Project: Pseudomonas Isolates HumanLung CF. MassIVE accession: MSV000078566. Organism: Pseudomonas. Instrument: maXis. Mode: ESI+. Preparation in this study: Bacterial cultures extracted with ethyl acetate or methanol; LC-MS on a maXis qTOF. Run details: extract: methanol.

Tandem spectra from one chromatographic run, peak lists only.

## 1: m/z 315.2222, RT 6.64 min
146.0580 (8), 174.0498 (8), 186.0569 (14), 187.9643 (8), 192.1335 (10), 271.9355 (10), 285.0769 (8), 288.0780 (9), 289.7927 (9), 296.3295 (14), 297.3368 (11), 313.1627 (11), 313.2006 (17), 315.2253 (100)

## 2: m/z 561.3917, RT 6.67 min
174.0944 (8), 253.9576 (8), 302.1318 (9), 310.7485 (8), 315.2224 (8), 366.1115 (9), 433.7701 (10), 436.1977 (9), 461.9572 (9), 462.9242 (9), 466.9355 (11), 542.8765 (8), 559.3079 (15), 561.3978 (100)

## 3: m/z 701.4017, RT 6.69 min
150.1355 (4), 169.0457 (4), 211.1297 (5), 239.1627 (4), 240.1700 (4), 293.1256 (4), 315.1023 (21), 316.1035 (4), 333.1159 (5), 409.2920 (30), 531.2706 (5), 555.3456 (8), 632.3027 (3), 701.4084 (100)

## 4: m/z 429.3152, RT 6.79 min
96.0833 (7), 162.9786 (6), 208.1120 (9), 237.0230 (6), 244.9919 (6), 273.0555 (6), 277.9066 (7), 311.2893 (16), 311.8894 (6), 368.1624 (8), 390.0012 (7), 402.2132 (6), 422.3469 (7), 429.3168 (100)

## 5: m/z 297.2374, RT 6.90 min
60.9257 (6), 127.1112 (5), 139.1140 (6), 168.9404 (5), 193.1525 (5), 205.1576 (5), 212.0977 (5), 237.2192 (9), 257.2819 (5), 258.1539 (6), 271.2437 (6), 282.0182 (5), 286.0084 (5), 297.2391 (100)

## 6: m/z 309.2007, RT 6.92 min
139.0248 (4), 166.9833 (4), 171.0182 (4), 208.0977 (5), 213.0580 (4), 216.0101 (4), 221.1515 (4), 250.9039 (4), 273.9440 (5), 278.0693 (4), 288.9095 (4), 307.1639 (4), 307.2575 (4), 309.2028 (100)

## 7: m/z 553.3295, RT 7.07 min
91.1136 (5), 169.0464 (5), 187.0589 (5), 190.1542 (5), 211.1289 (16), 310.2016 (5), 357.1810 (11), 377.2969 (5), 407.2754 (9), 458.9984 (5), 480.1233 (5), 537.5259 (5), 551.3510 (23), 553.3349 (100)

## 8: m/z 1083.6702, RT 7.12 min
137.1381 (3), 171.1589 (3), 357.1841 (5), 407.2730 (6), 550.3317 (2), 550.8373 (2), 552.4827 (3), 553.3336 (100), 553.4196 (4), 554.3372 (34), 555.3395 (13), 735.0510 (2)

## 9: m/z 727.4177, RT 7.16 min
127.0372 (5), 129.8445 (5), 165.1653 (5), 211.1300 (6), 315.1034 (27), 316.1167 (5), 317.1010 (5), 357.1782 (8), 366.0696 (5), 435.3125 (16), 436.3082 (8), 581.3622 (9), 651.3862 (5), 727.4225 (100)

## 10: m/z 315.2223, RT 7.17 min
117.0728 (13), 127.0775 (8), 175.0624 (7), 185.9294 (7), 188.0705 (10), 214.9061 (7), 250.0945 (7), 252.9598 (7), 265.8248 (7), 273.2133 (7), 296.3301 (22), 313.2068 (16), 313.3564 (15), 315.2240 (100)

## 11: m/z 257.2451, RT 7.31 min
58.0607 (19), 92.0982 (19), 119.0662 (28), 144.1192 (23), 145.9379 (20), 146.0573 (19), 147.0697 (36), 154.1875 (19), 171.1015 (18), 174.1234 (20), 175.0628 (100), 182.9921 (23), 202.0893 (19), 235.1522 (23)

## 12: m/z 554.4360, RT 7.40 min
91.8749 (6), 102.0897 (7), 283.1756 (6), 283.2627 (10), 284.2671 (9), 287.1570 (6), 340.3223 (39), 341.3255 (12), 347.8989 (6), 442.0309 (6), 489.4811 (7), 551.3428 (7), 552.3513 (9), 554.4395 (100)

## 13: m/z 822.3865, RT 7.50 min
135.0006 (9), 149.1449 (11), 294.2846 (10), 354.9409 (11), 564.8605 (10), 669.8168 (11), 693.8184 (12), 729.0112 (9), 758.1833 (10), 784.4857 (9), 819.3907 (18), 820.3712 (82), 820.4828 (10), 822.3931 (100)

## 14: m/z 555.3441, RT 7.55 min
133.0887 (6), 184.9948 (6), 197.1245 (6), 268.2474 (5), 303.1290 (6), 409.2874 (12), 447.3261 (6), 450.1838 (5), 472.0189 (6), 488.2233 (6), 535.9871 (6), 553.3580 (11), 553.4376 (6), 555.3469 (100)

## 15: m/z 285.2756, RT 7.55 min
52.9090 (20), 112.9803 (18), 128.0507 (16), 129.9626 (23), 146.0640 (18), 162.0632 (19), 171.8364 (17), 175.0621 (100), 186.0532 (57), 188.0722 (25), 201.0802 (19), 216.1127 (19), 229.0778 (17), 232.1931 (17)

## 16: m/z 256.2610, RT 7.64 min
106.9675 (6), 107.0848 (5), 113.1030 (6), 158.1209 (5), 175.0610 (10), 176.0745 (7), 186.0491 (5), 188.1228 (7), 190.7930 (5), 197.8879 (6), 213.9275 (6), 214.0934 (6), 239.1110 (5), 256.2628 (100)

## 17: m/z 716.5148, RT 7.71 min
107.0870 (6), 109.0997 (12), 111.0830 (10), 135.1177 (10), 219.2157 (7), 280.2605 (12), 304.2771 (6), 459.1105 (6), 575.5027 (100), 576.5067 (35), 577.5045 (6), 713.4335 (9), 713.4783 (9), 716.5250 (47)

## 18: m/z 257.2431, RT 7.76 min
53.9101 (13), 115.8891 (15), 147.0713 (16), 151.0971 (13), 158.0528 (17), 170.0586 (13), 175.0612 (100), 176.0661 (13), 187.1185 (15), 188.0698 (21), 215.9224 (12), 255.2501 (13), 255.2850 (11), 257.2449 (17)

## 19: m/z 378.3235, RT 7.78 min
123.1211 (100), 137.1244 (61), 141.1304 (67), 175.8349 (64), 201.1375 (61), 305.9888 (81), 311.1849 (62), 320.8455 (59), 322.7372 (72), 336.8865 (59), 352.1081 (59), 359.0943 (64), 368.1315 (75), 375.3066 (72)

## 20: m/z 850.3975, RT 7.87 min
139.0778 (23), 158.9642 (24), 248.0758 (23), 315.0048 (42), 343.1444 (25), 467.0856 (24), 509.8947 (28), 531.2804 (23), 581.2551 (27), 666.1953 (35), 695.1263 (28), 788.7695 (25), 846.3865 (25), 848.4111 (100)

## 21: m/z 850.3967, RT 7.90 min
134.9997 (14), 255.2921 (12), 299.1860 (12), 338.9819 (15), 339.9424 (13), 448.8464 (14), 598.9947 (14), 686.4521 (12), 695.9517 (12), 700.8260 (12), 777.3683 (14), 826.3696 (13), 846.6290 (12), 848.4233 (100)

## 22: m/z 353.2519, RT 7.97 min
140.1010 (65), 170.9560 (66), 178.1213 (52), 254.0544 (58), 259.1188 (56), 265.1395 (55), 304.0952 (54), 308.3115 (53), 332.0437 (56), 333.2013 (58), 337.3034 (64), 337.6690 (61), 338.3399 (100), 351.2898 (67)

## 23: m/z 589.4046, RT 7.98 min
133.0835 (30), 154.1651 (26), 173.0750 (27), 193.0508 (32), 296.1329 (26), 304.2628 (100), 305.2662 (69), 307.2468 (24), 315.1830 (35), 375.1439 (26), 388.9299 (26), 389.1575 (26), 393.1872 (26), 490.2318 (26)

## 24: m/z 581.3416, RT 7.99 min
187.0580 (19), 191.1154 (23), 211.1286 (18), 221.1417 (21), 237.1077 (18), 301.1330 (19), 304.2600 (100), 305.2732 (32), 371.2165 (20), 435.3063 (30), 437.7598 (18), 521.5424 (20), 523.3160 (20), 533.2489 (19)

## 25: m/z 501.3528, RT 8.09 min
150.9734 (73), 151.0785 (87), 154.9524 (73), 172.0981 (81), 174.0272 (73), 177.1091 (89), 292.9585 (90), 343.1439 (76), 402.3556 (87), 447.2197 (89), 458.2225 (74), 482.4105 (77), 485.3605 (100), 499.3957 (87)

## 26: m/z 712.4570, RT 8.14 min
64.0339 (6), 95.0851 (6), 121.1050 (6), 123.1232 (7), 151.1520 (6), 164.0061 (8), 258.0259 (6), 263.2392 (7), 280.2662 (10), 339.2857 (8), 350.9801 (6), 353.2671 (8), 575.5044 (100), 576.5045 (19)

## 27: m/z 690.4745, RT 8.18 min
136.9615 (4), 237.2245 (5), 239.2366 (4), 246.0988 (6), 280.1707 (4), 309.2993 (6), 335.3023 (4), 403.0430 (4), 549.4855 (100), 550.4869 (51), 551.4927 (7), 551.5497 (4), 686.4665 (4), 688.4808 (5)

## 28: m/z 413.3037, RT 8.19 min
119.0685 (62), 123.0792 (80), 135.0079 (80), 163.0712 (91), 163.1601 (64), 179.9221 (69), 181.1545 (70), 185.9473 (69), 211.0349 (80), 323.2401 (67), 336.0824 (64), 354.2085 (67), 371.2678 (66), 394.3820 (100)

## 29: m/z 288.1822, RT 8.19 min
92.9149 (13), 130.0649 (13), 146.0599 (13), 175.0591 (60), 176.0648 (31), 177.0671 (13), 178.0799 (13), 186.0543 (25), 188.0681 (22), 189.0724 (18), 247.0674 (18), 273.2242 (14), 286.1802 (100), 286.3092 (32)

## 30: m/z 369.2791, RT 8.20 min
88.9985 (66), 113.9148 (75), 123.0417 (73), 133.0660 (75), 173.0760 (64), 189.1572 (100), 282.9618 (77), 284.2418 (82), 285.2524 (73), 299.0489 (70), 327.2267 (75), 330.2534 (70), 331.1870 (66), 367.2913 (70)

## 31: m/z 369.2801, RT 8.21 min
85.9745 (51), 236.0867 (57), 253.1912 (66), 257.0716 (68), 269.2132 (61), 276.8507 (64), 281.1976 (55), 302.1366 (53), 316.1609 (53), 317.6911 (72), 322.1289 (100), 345.1528 (61), 367.2802 (55), 367.3358 (75)

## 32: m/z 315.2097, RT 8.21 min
118.0482 (83), 137.1293 (56), 173.8125 (54), 175.0638 (72), 176.0679 (53), 185.9339 (59), 188.0753 (54), 225.0836 (56), 245.0669 (78), 271.8214 (59), 285.2997 (57), 296.3289 (100), 313.0446 (52), 313.3621 (73)

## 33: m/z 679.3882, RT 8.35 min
317.6901 (100), 371.2133 (71), 388.7784 (75), 464.2516 (68), 504.3029 (65), 519.4370 (78), 535.3240 (74), 579.6735 (64), 597.3246 (59), 612.8444 (68), 625.4940 (64), 633.2360 (77), 660.5057 (64), 675.3718 (59)

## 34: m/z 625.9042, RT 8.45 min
144.0765 (48), 155.1754 (49), 173.0783 (50), 188.1020 (51), 311.2298 (50), 333.1931 (56), 408.2035 (46), 466.7845 (53), 522.7754 (52), 529.3744 (49), 596.3574 (56), 617.0037 (52), 618.4428 (100), 623.3642 (49)

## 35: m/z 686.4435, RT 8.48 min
117.0684 (9), 135.1198 (8), 142.0608 (8), 239.2300 (8), 254.2490 (7), 312.0975 (10), 369.1837 (8), 436.2881 (14), 515.1560 (9), 549.4875 (100), 550.4855 (24), 613.2632 (10), 683.4288 (13), 684.4293 (20)

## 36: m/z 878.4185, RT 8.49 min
288.1257 (31), 315.0042 (33), 333.9659 (36), 341.1161 (31), 382.8460 (33), 458.9980 (33), 469.9023 (31), 575.5067 (33), 767.5086 (43), 789.4756 (32), 791.1649 (36), 874.4344 (61), 875.4224 (68), 876.4606 (100)

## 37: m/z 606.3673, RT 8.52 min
188.1103 (52), 254.1380 (52), 265.9655 (60), 344.2505 (71), 453.7612 (60), 476.4811 (58), 595.3959 (66), 595.8993 (73), 596.4160 (100), 602.4805 (64), 603.4190 (54), 603.9160 (95), 604.4240 (62), 604.7502 (65)

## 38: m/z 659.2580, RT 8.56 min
104.8662 (30), 163.1091 (36), 191.0939 (43), 229.0648 (33), 237.1268 (34), 391.1614 (31), 437.0578 (30), 442.9594 (30), 523.0262 (30), 523.4711 (100), 526.2164 (32), 632.9864 (31), 638.3262 (31), 639.3109 (42)

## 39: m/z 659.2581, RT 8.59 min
296.1106 (28), 325.2068 (33), 380.2385 (24), 391.1588 (33), 419.2403 (25), 431.2125 (26), 527.1754 (35), 533.4528 (26), 582.2462 (34), 583.2469 (32), 601.3788 (25), 637.3201 (26), 638.3088 (66), 639.3046 (100)

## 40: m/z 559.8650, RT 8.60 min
102.0653 (39), 141.1660 (43), 226.2669 (40), 254.1573 (51), 276.1485 (41), 322.2605 (58), 364.1974 (41), 507.3646 (41), 520.2316 (50), 527.5867 (41), 548.9030 (51), 551.3726 (100), 551.8780 (54), 557.9555 (40)

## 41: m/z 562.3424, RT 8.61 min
133.0832 (66), 232.1405 (38), 276.1548 (43), 413.9199 (39), 439.2539 (36), 439.7484 (36), 440.2579 (43), 551.3724 (82), 551.8821 (100), 558.6366 (38), 559.3019 (38), 559.4166 (62), 559.8867 (97), 560.4037 (48)

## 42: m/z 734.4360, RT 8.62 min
129.1405 (52), 137.8335 (52), 184.0742 (83), 234.7702 (51), 301.2096 (48), 320.1633 (48), 441.2352 (48), 442.2516 (47), 459.2442 (100), 575.5001 (72), 597.4917 (62), 656.7987 (61), 672.9079 (48), 679.4944 (56)

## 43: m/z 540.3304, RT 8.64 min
144.0788 (32), 195.1276 (38), 210.1118 (32), 232.1342 (37), 254.1409 (100), 301.8830 (32), 320.1843 (32), 378.2383 (32), 418.2337 (32), 480.4672 (38), 523.4166 (43), 529.3629 (60), 536.9499 (40), 538.3795 (39)

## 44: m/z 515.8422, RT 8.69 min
153.1276 (34), 188.1062 (35), 210.1252 (33), 211.0376 (33), 221.1335 (42), 341.7671 (35), 377.2220 (34), 395.2254 (42), 396.7045 (37), 496.3416 (39), 497.3173 (34), 507.3478 (100), 508.3554 (39), 513.2977 (39)

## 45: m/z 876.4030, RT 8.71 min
158.9711 (87), 173.1337 (75), 210.1169 (100), 252.8746 (89), 375.9754 (79), 430.2798 (71), 443.1234 (73), 570.1954 (75), 590.4797 (75), 760.4825 (77), 768.8835 (79), 828.9534 (80), 874.4537 (96), 874.5981 (77)

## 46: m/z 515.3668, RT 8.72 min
173.9751 (69), 177.1136 (58), 232.1320 (66), 262.1206 (65), 351.1745 (71), 382.9754 (73), 395.2164 (64), 446.8884 (69), 485.2827 (83), 485.7957 (79), 507.3632 (100), 507.8465 (78), 507.8808 (83), 513.3340 (82)

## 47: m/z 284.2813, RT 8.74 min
57.0185 (45), 104.0327 (48), 115.9927 (51), 133.0845 (44), 146.0603 (70), 150.1388 (44), 174.0514 (78), 176.2237 (44), 186.0508 (100), 203.0223 (49), 210.1257 (51), 268.2836 (50), 270.1805 (45), 282.2740 (73)

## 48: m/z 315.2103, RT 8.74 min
104.9969 (35), 146.0589 (37), 147.0671 (45), 174.0540 (33), 231.7776 (34), 257.1770 (33), 272.2859 (35), 273.2898 (38), 290.1158 (34), 296.2207 (37), 296.3303 (54), 313.0870 (37), 313.2044 (100), 313.2965 (33)

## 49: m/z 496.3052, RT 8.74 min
166.0885 (32), 226.9562 (57), 232.1291 (34), 265.1576 (31), 320.1964 (31), 337.2730 (35), 391.1962 (33), 445.8419 (40), 481.4204 (33), 485.3336 (67), 486.3376 (56), 494.2867 (49), 494.5238 (46), 494.5726 (100)

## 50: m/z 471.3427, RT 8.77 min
129.0482 (63), 133.0846 (69), 171.1369 (59), 188.1027 (73), 236.0471 (60), 265.1253 (59), 283.2167 (67), 301.2106 (63), 309.2019 (64), 350.1502 (60), 359.1806 (59), 469.2503 (100), 469.2894 (57), 469.3817 (88)

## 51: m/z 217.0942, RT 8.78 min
144.1797 (91), 155.0495 (89), 167.9940 (82), 173.1024 (79), 202.9826 (100), 207.1654 (70)

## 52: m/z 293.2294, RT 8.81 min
53.0297 (10), 98.0984 (11), 102.0903 (6), 122.8872 (6), 142.1211 (17), 149.0217 (7), 150.0265 (7), 151.0445 (7), 160.1332 (100), 162.1425 (7), 166.9870 (7), 251.1550 (8), 258.2531 (7), 273.2219 (10)

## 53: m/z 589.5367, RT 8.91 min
119.8512 (4), 121.0720 (5), 167.9807 (5), 208.7861 (4), 212.2098 (5), 252.8519 (5), 306.2098 (4), 306.2758 (100), 307.2779 (28), 308.2863 (16), 315.9939 (5), 324.2923 (4), 335.2508 (5), 587.3978 (4)

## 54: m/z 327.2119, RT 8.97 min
135.1164 (38), 137.1304 (35), 165.1612 (35), 174.9999 (38), 224.2124 (35), 233.0693 (38), 247.2421 (38), 248.2473 (100), 265.2504 (74), 275.2007 (39), 284.1242 (48), 312.2349 (35), 325.1619 (55), 325.2718 (35)

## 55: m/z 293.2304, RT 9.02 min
84.8782 (6), 114.8701 (5), 128.0800 (5), 140.1076 (9), 142.1232 (14), 143.9596 (4), 151.8523 (5), 160.1329 (100), 161.1346 (7), 163.8748 (6), 251.1372 (5), 262.1329 (6), 273.2126 (20), 291.2281 (5)

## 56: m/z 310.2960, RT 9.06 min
97.1037 (23), 109.1017 (23), 125.1322 (19), 149.1284 (21), 156.1361 (28), 177.1590 (29), 184.1657 (18), 226.2146 (26), 240.2361 (25), 254.2505 (35), 275.2729 (41), 276.2747 (22), 293.2813 (100), 294.2882 (24)

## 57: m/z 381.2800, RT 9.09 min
111.1140 (65), 158.9607 (44), 162.9846 (48), 173.1150 (50), 239.1901 (44), 243.1979 (63), 272.9076 (45), 293.1902 (45), 297.8728 (52), 297.9243 (65), 311.9429 (79), 338.3492 (100), 340.1980 (44), 346.2840 (44)

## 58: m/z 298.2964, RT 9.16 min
160.0412 (51), 184.8822 (64), 189.0748 (54), 225.1188 (100), 242.1470 (70), 257.0741 (66), 257.2487 (59), 261.0001 (50), 279.1419 (70), 296.1650 (64), 296.2943 (63)

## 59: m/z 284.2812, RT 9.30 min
134.9293 (73), 170.1593 (56), 171.1601 (53), 175.0027 (48), 186.0595 (100), 188.0724 (49), 188.1409 (47), 195.2505 (53), 201.1835 (45), 214.0846 (65), 236.9310 (53), 258.2532 (48), 260.0790 (56), 266.2613 (54)

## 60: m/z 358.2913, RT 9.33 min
111.1121 (39), 133.0847 (43), 157.0602 (49), 267.2676 (72), 277.1351 (41), 284.1581 (38), 285.2896 (57), 287.2792 (45), 289.1810 (40), 291.1943 (43), 334.6652 (53), 341.3076 (100), 354.2723 (43), 355.1980 (42)

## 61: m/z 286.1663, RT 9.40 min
117.1097 (30), 135.0589 (27), 144.1009 (30), 146.0628 (51), 155.9601 (28), 175.0645 (100), 176.0679 (52), 186.0537 (68), 189.0507 (28), 189.0734 (50), 196.9727 (31), 200.0733 (36), 240.2289 (28), 284.2839 (56)

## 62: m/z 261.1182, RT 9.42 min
130.0607 (23), 146.0578 (34), 147.0688 (33), 175.0608 (100), 176.0690 (36), 186.0696 (22), 208.1373 (25), 210.1400 (22), 217.0988 (27), 217.1495 (22), 236.7964 (23), 258.0839 (23), 259.0713 (26), 259.1654 (47)

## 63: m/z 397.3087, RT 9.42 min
136.9328 (93), 146.9813 (71), 147.1140 (80), 154.9400 (76), 162.9469 (84), 204.0527 (78), 230.1023 (93), 231.0821 (89), 269.1152 (100), 280.0277 (78), 313.1784 (87), 323.3334 (78), 394.2164 (71), 395.2126 (82)

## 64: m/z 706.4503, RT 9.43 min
137.0012 (43), 144.0746 (43), 158.9686 (39), 163.0764 (46), 226.9464 (69), 330.9592 (44), 378.2320 (40), 381.3107 (53), 527.3818 (38), 563.5034 (94), 572.8165 (38), 660.6867 (47), 697.4709 (40), 704.5184 (100)

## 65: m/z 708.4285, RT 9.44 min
164.0052 (42), 164.0333 (28), 233.0092 (25), 270.9792 (24), 337.1051 (25), 375.0736 (27), 380.0067 (22), 419.2169 (27), 549.4963 (30), 563.5020 (43), 564.5148 (37), 669.4537 (33), 705.9827 (100), 706.4807 (85)

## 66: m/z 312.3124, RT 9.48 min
95.0854 (82), 135.0036 (100), 166.8512 (79), 175.0642 (79), 195.9801 (85), 196.0777 (76), 201.0768 (81), 215.0986 (84), 221.7827 (95), 227.2114 (76), 288.8873 (74), 298.6885 (92), 310.2086 (94), 310.3088 (90)

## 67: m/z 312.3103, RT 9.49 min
49.9464 (63), 99.9758 (60), 101.9049 (45), 146.8851 (47), 182.8999 (46), 226.1420 (46), 248.0260 (45), 251.0055 (44), 251.2483 (60), 258.7625 (58), 296.3310 (49), 306.7510 (45), 308.7406 (52), 310.3070 (100)

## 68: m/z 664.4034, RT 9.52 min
144.0726 (23), 231.0941 (23), 266.0046 (23), 311.2984 (33), 386.7395 (25), 451.0214 (23), 461.9081 (23), 497.3064 (28), 524.4758 (37), 599.9230 (26), 626.0602 (25), 651.9823 (24), 661.9576 (100), 662.4630 (55)

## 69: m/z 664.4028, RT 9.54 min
128.9515 (14), 167.9818 (14), 297.2845 (15), 523.4633 (27), 524.4737 (18), 527.9006 (14), 628.9669 (14), 644.4453 (13), 653.4446 (32), 653.9436 (20), 654.4457 (26), 661.4474 (16), 661.9603 (100), 662.4606 (48)

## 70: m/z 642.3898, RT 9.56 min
118.0013 (18), 144.0825 (18), 161.1216 (18), 210.1152 (18), 215.1490 (17), 283.2724 (17), 322.8380 (20), 443.3018 (18), 471.3390 (18), 631.9521 (21), 639.4040 (75), 639.9470 (100), 640.4302 (67), 640.5946 (34)

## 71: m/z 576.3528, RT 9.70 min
177.1141 (45), 210.1138 (33), 232.1276 (22), 254.1387 (50), 276.1562 (39), 353.6573 (20), 439.2403 (23), 564.1910 (23), 565.3917 (68), 565.8972 (77), 573.2255 (22), 573.4105 (22), 573.9075 (92), 574.4130 (100)

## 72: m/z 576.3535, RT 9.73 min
84.9358 (13), 118.0942 (13), 232.1291 (32), 266.1644 (12), 276.1571 (25), 306.8881 (15), 341.3444 (13), 467.7563 (12), 565.3936 (61), 565.8958 (63), 566.3993 (19), 573.3486 (12), 573.9059 (100), 574.4051 (55)

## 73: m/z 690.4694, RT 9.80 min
135.1174 (12), 237.2246 (8), 280.2649 (8), 311.2567 (7), 313.2716 (7), 314.2692 (5), 534.3807 (6), 547.4767 (5), 549.4861 (100), 550.4897 (41), 551.4958 (13), 552.4973 (5), 654.8425 (6), 687.2914 (12)

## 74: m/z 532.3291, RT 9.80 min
115.0780 (42), 210.1181 (60), 226.9514 (55), 254.1396 (40), 276.1516 (61), 329.2379 (60), 395.7342 (40), 454.1889 (40), 465.2136 (55), 521.3653 (73), 521.8712 (73), 529.3220 (42), 529.8732 (60), 530.3849 (100)

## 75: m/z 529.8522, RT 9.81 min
169.1937 (15), 210.1181 (14), 232.1425 (14), 329.2404 (17), 369.7497 (15), 377.2210 (16), 395.2252 (23), 395.7317 (25), 402.2895 (17), 421.2665 (15), 521.3620 (37), 521.8679 (29), 527.1747 (14), 527.3896 (100)

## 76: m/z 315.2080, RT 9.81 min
119.0693 (64), 146.0597 (66), 160.0677 (67), 168.0723 (84), 175.0603 (78), 176.0703 (55), 215.0674 (57), 233.7428 (63), 251.1452 (54), 296.3011 (54), 312.2724 (55), 312.3287 (54), 313.2017 (100), 313.2348 (93)

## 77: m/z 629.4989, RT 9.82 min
207.0297 (23), 223.0644 (23), 225.0431 (21), 281.0514 (22), 292.2004 (27), 297.0837 (23), 299.0552 (16), 355.0671 (15), 371.0989 (100), 372.0982 (38), 373.0964 (20), 429.0856 (15), 445.1218 (14), 447.1299 (15)

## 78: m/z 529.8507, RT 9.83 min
136.0745 (36), 166.0928 (38), 188.1011 (34), 298.1653 (35), 315.1908 (34), 381.3249 (34), 395.2223 (100), 395.7336 (35), 465.2186 (46), 521.3654 (75), 521.8636 (80), 522.3675 (77), 525.2967 (36), 527.3946 (47)

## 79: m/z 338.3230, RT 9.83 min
140.1595 (7), 143.9490 (7), 186.0491 (9), 198.0589 (8), 214.2193 (7), 253.0441 (7), 254.0357 (8), 256.2643 (16), 281.0861 (8), 298.3100 (100), 299.3105 (23), 304.3040 (8), 323.3571 (8), 325.9958 (8)

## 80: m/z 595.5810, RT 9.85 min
73.9782 (3), 200.1031 (2), 251.0923 (3), 260.0108 (2), 282.1537 (2), 282.2888 (2), 298.3105 (100), 299.3127 (25), 300.3132 (7), 312.3226 (3), 313.6708 (3), 316.3248 (4), 441.7923 (3), 526.0850 (3)

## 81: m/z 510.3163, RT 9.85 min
97.1048 (17), 133.0864 (26), 188.0987 (18), 254.1409 (17), 269.2580 (17), 370.1833 (18), 373.2117 (23), 443.1148 (19), 499.3518 (30), 499.8523 (19), 507.3174 (27), 507.8073 (17), 508.3361 (24), 508.5467 (100)

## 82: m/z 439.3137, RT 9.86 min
129.0538 (27), 177.1147 (34), 183.9683 (26), 214.0334 (33), 228.1978 (27), 288.1931 (26), 303.2019 (33), 304.1381 (28), 329.1728 (28), 369.2422 (25), 381.3063 (24), 410.8538 (28), 426.3108 (34), 437.2373 (100)

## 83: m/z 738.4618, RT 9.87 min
109.1025 (15), 120.9651 (63), 164.0073 (100), 237.2238 (15), 265.2481 (19), 474.9427 (14), 575.5046 (60), 576.5013 (23), 597.4823 (28), 598.5016 (17), 695.4548 (15), 734.4863 (18), 734.5313 (32), 735.5479 (24)

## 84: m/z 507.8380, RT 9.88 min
163.1469 (17), 210.1158 (33), 254.1487 (22), 265.1677 (18), 329.1880 (20), 373.2135 (44), 373.7178 (36), 374.7154 (18), 441.2540 (19), 499.3487 (100), 499.8525 (42), 500.3590 (29), 500.8576 (18), 505.8932 (25)

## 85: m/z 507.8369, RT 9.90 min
133.0917 (55), 188.0968 (62), 210.1117 (57), 254.1451 (87), 373.2183 (77), 377.7378 (56), 400.7589 (58), 432.3267 (61), 437.1931 (61), 438.2325 (65), 496.3133 (72), 499.3513 (100), 499.8569 (91), 500.3617 (90)

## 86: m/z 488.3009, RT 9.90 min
166.0905 (100), 210.1153 (46), 218.9142 (46), 232.1350 (50), 319.1366 (72), 332.1772 (42), 351.2020 (79), 351.7034 (44), 384.4614 (43), 454.7859 (44), 477.3441 (53), 477.8341 (77), 481.2572 (63), 485.2936 (89)

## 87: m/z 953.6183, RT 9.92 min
135.0005 (57), 221.1337 (58), 270.9857 (61), 315.0056 (62), 504.9412 (66), 760.4692 (80), 761.5038 (88), 763.5291 (62), 796.0873 (58), 801.0128 (65), 814.8803 (61), 885.4525 (57), 949.7363 (100), 950.7050 (99)

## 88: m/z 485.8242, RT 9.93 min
232.1290 (43), 253.3009 (31), 276.1591 (28), 351.2007 (50), 351.7007 (52), 352.2002 (39), 380.2983 (28), 425.3734 (30), 477.3401 (100), 477.8451 (58), 478.3448 (37), 481.2539 (34), 483.2644 (31), 483.3707 (53)

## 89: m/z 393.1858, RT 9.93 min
133.9599 (39), 147.8819 (32), 158.1214 (31), 161.0673 (28), 167.0356 (29), 235.2009 (36), 297.9701 (32), 313.1613 (31), 331.1650 (31), 368.7621 (33), 371.2537 (32), 373.2307 (32), 391.1974 (100)

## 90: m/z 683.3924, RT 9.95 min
164.0069 (53), 179.9377 (53), 255.2309 (55), 264.0991 (70), 329.2497 (55), 331.1805 (51), 337.1016 (48), 455.0828 (61), 463.7915 (56), 550.6786 (64), 654.4699 (57), 679.4911 (100), 679.9816 (52), 680.4834 (68)

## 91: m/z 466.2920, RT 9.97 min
166.0989 (46), 232.1304 (42), 237.1424 (40), 329.6852 (41), 331.2055 (47), 429.3277 (45), 455.3334 (40), 455.8389 (37), 456.3338 (42), 463.2911 (83), 463.7768 (100), 463.8371 (40), 464.3020 (56), 464.3422 (57)
